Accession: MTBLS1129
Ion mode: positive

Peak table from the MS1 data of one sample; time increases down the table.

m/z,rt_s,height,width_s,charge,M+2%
582.069,252,2.6e4,3,-,-
581.506,252,2.6e4,2,-,-
674.259,252,2.5e4,3,3,-
575.216,252,2.4e4,1,-,-
675.914,252,2.4e4,2,3,-
581.085,252,2.2e4,2,-,-
582.633,252,2.1e4,2,-,-
666.917,252,2.1e4,2,3,-
582.215,252,2.0e4,2,-,-
675.743,252,1.9e4,2,3,-
806.691,252,1.9e4,2,-,-
805.500,252,1.8e4,2,-,-
580.798,252,1.8e4,2,-,-
588.090,252,1.7e4,2,-,-
805.700,252,1.7e4,2,-,-
806.489,252,1.7e4,2,-,-
798.683,252,1.7e4,1,-,-
580.657,252,1.6e4,2,-,-
581.645,252,1.6e4,2,-,-
584.938,252,1.5e4,2,-,-
579.479,252,1.4e4,1,-,-
814.306,252,1.4e4,2,-,-
672.233,252,1.3e4,2,-,-
674.096,252,1.2e4,2,3,-
816.490,252,1.1e4,1,-,-
815.098,252,8.3e3,2,-,-
593.797,252,3.8e4,2,1,-
587.510,252,2.9e4,2,1,-
588.215,252,2.8e4,2,-,-
682.420,252,2.7e4,2,3,-
681.596,252,2.3e4,2,2,-
594.506,252,2.3e4,2,-,-
586.944,252,2.2e4,2,-,-
674.917,252,2.1e4,2,3,-
681.764,252,2.1e4,2,3,-
586.802,252,2.1e4,2,-,-
682.255,252,2.0e4,2,3,-
683.418,252,2.0e4,2,-,-
690.751,252,1.8e4,2,2,-
582.777,252,1.7e4,2,-,-
